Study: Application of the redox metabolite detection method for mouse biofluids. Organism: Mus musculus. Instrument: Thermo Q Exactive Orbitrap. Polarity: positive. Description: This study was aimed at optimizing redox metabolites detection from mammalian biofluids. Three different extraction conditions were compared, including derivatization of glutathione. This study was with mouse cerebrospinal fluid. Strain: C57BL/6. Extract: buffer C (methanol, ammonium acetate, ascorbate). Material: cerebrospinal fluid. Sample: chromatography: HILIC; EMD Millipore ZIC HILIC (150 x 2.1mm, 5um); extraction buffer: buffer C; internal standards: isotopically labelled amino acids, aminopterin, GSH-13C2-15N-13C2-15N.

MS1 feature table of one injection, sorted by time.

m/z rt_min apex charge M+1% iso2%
140.959 12.12 2.0e4 - - -
476.393 12.12 2.0e4 - - -
385.048 12.12 1.9e4 - - -
115.075 12.12 1.8e4 - - -
155.081 12.12 1.8e4 - - -
501.096 12.16 5.9e4 - - -
363.066 12.16 4.0e4 - - -
232.042 12.16 3.4e4 - - -
180.110 12.16 2.5e4 - - -
148.025 12.16 2.5e4 - - -
150.112 12.16 2.4e4 - - -
244.190 12.16 2.3e4 - - -
297.960 12.16 2.2e4 - - -
128.071 12.16 1.9e4 - - -
312.167 12.16 1.7e4 - - -
292.987 12.20 8.2e4 - - -
362.082 12.20 3.0e4 - - -
131.086 12.20 3.0e4 - - -
523.077 12.20 2.4e4 - - -
125.038 12.20 1.9e4 - - -
249.024 12.20 1.9e4 - - -
415.211 12.20 1.8e4 - - -
196.133 12.20 1.8e4 - - -
322.295 12.20 1.7e4 - - -
359.079 12.23 4.1e4 - - -
165.106 12.23 3.9e4 - - -
257.967 12.23 2.2e4 - - -
139.018 12.27 1.1e5 - - -
320.061 12.27 4.7e4 - - -
266.050 12.27 3.6e4 - - -
493.093 12.27 3.0e4 - - -
175.112 12.27 2.7e4 - - -
159.065 12.27 2.3e4 - - -
221.003 12.31 7.7e4 - - -
456.122 12.31 3.3e4 - - -
434.140 12.31 3.3e4 - - -
118.068 12.31 2.4e4 - - -
242.985 12.31 2.4e4 - - -
217.107 12.31 2.4e4 - - -
156.948 12.31 2.3e4 - - -
193.122 12.31 2.1e4 - - -
99.055 12.31 1.9e4 - - -
187.133 12.31 1.8e4 - - -
90.091 12.31 1.8e4 - - -
145.122 12.31 1.7e4 - - -
218.988 12.34 5.6e4 - - -
523.103 12.34 2.5e4 - - -
157.133 12.34 2.4e4 - - -
157.086 12.34 2.1e4 - - -
476.394 12.34 1.7e4 - - -
185.117 12.38 3.1e4 - - -
214.032 12.38 3.0e4 - - -
179.064 12.38 2.8e4 - - -
183.101 12.38 2.5e4 - - -
196.980 12.38 2.4e4 - - -
237.169 12.38 2.2e4 - - -
166.064 12.38 2.2e4 - - -
251.070 12.38 2.2e4 - - -
239.128 12.38 1.9e4 - - -
685.201 12.42 2.5e4 - - -
204.087 12.42 2.2e4 - - -
120.089 12.42 2.0e4 - - -
322.294 12.42 2.0e4 - - -
213.185 12.42 2.0e4 - - -
164.128 12.42 2.0e4 - - -
129.091 12.42 1.8e4 - - -
121.040 12.45 2.4e4 - - -
197.153 12.45 2.2e4 - - -
215.164 12.45 1.9e4 - - -
252.159 12.45 1.9e4 - - -
438.378 12.45 1.8e4 - - -
362.211 12.45 1.8e4 - - -
247.226 12.45 1.8e4 - - -
261.120 12.45 1.7e4 - - -
84.044 12.45 1.7e4 - - -
165.087 12.49 5.9e4 - - -
164.930 12.49 5.0e4 - - -
252.123 12.49 2.5e4 - - -
172.097 12.49 2.3e4 - - -
120.065 12.49 2.3e4 - - -
236.897 12.49 2.1e4 - - -
278.268 12.49 1.9e4 - - -
125.038 12.53 2.6e4 - - -
294.227 12.53 2.4e4 - - -
510.119 12.53 2.3e4 - - -
166.097 12.53 2.1e4 - - -
298.187 12.56 3.7e4 - - -
111.055 12.56 2.7e4 - - -
280.162 12.56 2.3e4 - - -
170.117 12.56 1.8e4 - - -
225.196 12.56 1.8e4 - - -
162.961 12.60 2.9e4 - - -
165.106 12.60 2.3e4 - - -
332.005 12.60 2.2e4 - - -
98.984 12.64 3.8e4 - - -
184.943 12.64 3.3e4 - - -
327.252 12.64 2.6e4 - - -
197.008 12.64 2.4e4 - - -
183.102 12.64 2.3e4 - - -
188.129 12.64 2.3e4 - - -
211.169 12.64 2.2e4 - - -
760.218 12.64 2.0e4 - - -
115.075 12.64 2.0e4 - - -
224.936 12.64 1.9e4 - - -
180.110 12.67 3.0e4 - - -
215.164 12.67 2.2e4 - - -
401.103 12.67 1.8e4 - - -
158.117 12.67 1.8e4 - - -
538.115 12.67 1.7e4 - - -
244.190 12.67 1.7e4 - - -
428.040 12.67 1.7e4 - - -
149.071 12.71 2.5e4 - - -
492.404 12.71 2.3e4 - - -
142.086 12.71 2.2e4 - - -
116.107 12.71 2.0e4 - - -
246.001 12.75 2.5e4 - - -
101.060 12.75 2.5e4 - - -
257.967 12.75 1.9e4 - - -
280.983 12.75 1.8e4 - - -
120.089 12.78 2.0e4 - - -
156.102 12.78 1.7e4 - - -
79.021 12.82 2.3e4 - - -
120.065 12.82 1.7e4 - - -
125.038 12.85 3.0e4 - - -
115.087 12.85 2.9e4 - - -
169.133 12.85 2.8e4 - - -
181.122 12.85 2.5e4 - - -
137.071 12.85 2.0e4 - - -
116.071 12.89 6.4e4 - - -
564.068 12.89 6.0e4 - - -
133.097 12.89 3.9e4 - - -
368.082 12.89 3.9e4 - - -
759.220 12.89 2.8e4 1 71 -
586.049 12.89 2.5e4 - - -
351.055 12.89 2.4e4 - - -
278.269 12.89 2.0e4 - - -
327.252 12.89 1.9e4 - - -
373.037 12.93 3.7e4 - - -
111.117 12.93 3.3e4 - - -
403.305 12.93 3.0e4 - - -
185.117 12.93 2.8e4 - - -
405.299 12.93 2.5e4 - - -
348.075 12.93 2.3e4 - - -
109.101 12.93 2.2e4 - - -
129.066 12.93 2.2e4 - - -
369.053 12.96 9.6e4 - - -
391.035 12.96 2.7e4 - - -
183.138 12.96 2.5e4 - - -
332.998 12.96 2.5e4 - - -
101.071 12.96 2.3e4 - - -
116.053 12.96 2.1e4 - - -
84.044 12.96 2.0e4 - - -
189.148 12.96 1.9e4 - - -
142.948 13.00 6.4e4 - - -
220.182 13.00 3.2e4 - - -
118.068 13.00 2.2e4 - - -
169.086 13.00 2.2e4 - - -
166.071 13.00 2.1e4 - - -
175.112 13.00 2.1e4 - - -
136.076 13.00 1.8e4 - - -
476.198 13.00 1.7e4 - - -
266.914 13.04 2.5e4 - - -
122.060 13.07 2.5e4 - - -
332.005 13.07 2.0e4 - - -
438.378 13.07 1.9e4 - - -
304.936 13.07 1.8e4 - - -
208.045 13.11 2.2e4 - - -
166.107 13.11 2.1e4 - - -
164.136 13.11 2.0e4 - - -
206.067 13.15 3.0e4 - - -
380.241 13.15 2.9e4 - - -
144.102 13.15 2.6e4 - - -
120.044 13.15 2.5e4 - - -
172.097 13.15 2.3e4 - - -
148.025 13.15 2.0e4 - - -
197.117 13.15 1.9e4 - - -
234.134 13.15 1.8e4 - - -
476.394 13.15 1.8e4 - - -
322.295 13.15 1.8e4 - - -
217.950 13.15 1.7e4 - - -
193.159 13.15 1.7e4 - - -
98.984 13.18 2.9e4 - - -
280.983 13.18 2.4e4 - - -
128.071 13.18 2.2e4 - - -
532.384 13.18 2.2e4 - - -
252.123 13.18 2.1e4 - - -
186.185 13.18 2.1e4 - - -
120.089 13.18 2.1e4 - - -
127.087 13.18 1.9e4 - - -
326.146 13.18 1.7e4 - - -
237.169 13.18 1.7e4 - - -
164.067 13.22 1.1e5 - - -
122.006 13.22 5.5e4 - - -
184.108 13.22 3.2e4 - - -
322.909 13.22 3.2e4 - - -
166.064 13.22 2.6e4 - - -
572.487 13.22 2.5e4 - - -
493.349 13.22 2.4e4 - - -
242.985 13.22 2.3e4 - - -
190.050 13.22 2.2e4 - - -
